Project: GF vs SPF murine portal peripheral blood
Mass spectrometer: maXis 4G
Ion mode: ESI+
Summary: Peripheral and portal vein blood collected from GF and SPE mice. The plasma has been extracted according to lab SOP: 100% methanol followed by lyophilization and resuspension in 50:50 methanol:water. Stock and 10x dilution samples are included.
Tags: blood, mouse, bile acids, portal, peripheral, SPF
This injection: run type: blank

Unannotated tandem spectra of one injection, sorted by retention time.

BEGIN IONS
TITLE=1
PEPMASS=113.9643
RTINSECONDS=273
113.9657 100
93.0207 17
108.9872 17
79.0181 16
83.0600 14
82.9929 13
92.0000 12
100.0094 12
90.9471 11
108.0200 11
97.9921 7
100.9428 6
END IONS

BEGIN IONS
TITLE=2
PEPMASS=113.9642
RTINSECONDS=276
113.9629 100
85.0682 34
108.0151 17
90.9452 17
99.0060 16
84.9468 16
91.0010 14
95.0122 6
END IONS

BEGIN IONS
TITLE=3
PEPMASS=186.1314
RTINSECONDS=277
163.1161 100
75.0286 48
164.0575 32
186.1333 27
143.9992 24
181.9490 23
105.9365 22
128.0963 21
163.0127 20
163.9403 18
161.0107 17
164.1190 17
181.1284 17
103.0627 17
END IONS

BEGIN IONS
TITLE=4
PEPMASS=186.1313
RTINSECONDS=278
163.1172 100
163.9397 26
145.0994 22
84.9622 22
118.9431 19
139.0806 17
164.0596 15
75.0264 15
123.0815 14
127.0943 14
147.0316 13
144.0033 12
100.9323 11
181.1340 11
END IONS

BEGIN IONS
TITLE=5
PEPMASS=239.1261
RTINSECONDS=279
239.1248 100
165.0877 52
123.0477 15
210.0416 12
146.9774 11
180.9472 11
154.9899 11
183.9792 11
209.0155 9
139.0363 9
91.0540 9
165.0067 8
175.9607 8
123.0744 8
END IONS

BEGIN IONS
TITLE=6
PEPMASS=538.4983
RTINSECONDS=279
507.4974 100
498.4891 70
507.9958 28
480.4062 19
480.4762 16
380.8939 16
498.4038 15
287.9796 14
308.2765 13
354.1144 13
381.9482 13
381.9142 13
243.9337 12
277.8694 12
END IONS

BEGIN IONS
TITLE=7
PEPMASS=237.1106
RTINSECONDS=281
123.0418 100
164.9713 20
194.0074 18
164.0573 17
145.0710 16
165.0882 16
209.0212 15
191.9948 14
228.0437 14
140.9860 14
216.8710 14
172.9999 13
191.0204 13
159.1364 12
END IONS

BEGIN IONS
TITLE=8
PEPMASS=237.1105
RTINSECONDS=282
237.1067 100
123.0413 44
201.1256 17
134.9678 16
229.0059 13
172.9445 10
179.1493 10
196.9166 10
221.0999 9
125.1002 8
109.0649 8
171.0360 7
168.9251 7
208.1695 6
END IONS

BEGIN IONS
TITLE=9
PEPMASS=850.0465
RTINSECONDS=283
807.9963 100
850.0444 21
175.9882 17
808.9997 13
451.9453 8
675.9893 8
655.9783 8
319.9398 8
247.9298 7
431.9525 6
563.9728 6
245.9344 6
247.1064 5
233.9090 5
END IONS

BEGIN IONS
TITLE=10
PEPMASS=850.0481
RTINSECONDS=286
807.9946 100
809.0089 19
850.0369 15
411.9340 6
299.9277 6
810.0020 5
507.7956 5
248.9171 5
583.9746 5
184.0813 5
339.9403 5
364.9121 4
453.4175 4
537.0472 4
END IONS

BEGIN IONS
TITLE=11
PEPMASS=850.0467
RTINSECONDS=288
808.0015 100
850.0572 14
809.0009 12
232.9215 7
236.9564 6
604.6833 6
212.9146 5
675.9918 5
356.0302 5
252.9262 5
164.9573 5
510.8678 5
451.9692 5
826.9712 5
END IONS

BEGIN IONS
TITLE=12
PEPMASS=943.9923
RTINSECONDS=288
943.9941 100
573.3790 21
213.0559 20
713.8556 20
327.1384 18
320.8352 18
177.9181 17
419.7719 17
289.0923 16
340.8296 16
532.8873 16
595.8595 16
684.4011 16
664.7862 15
END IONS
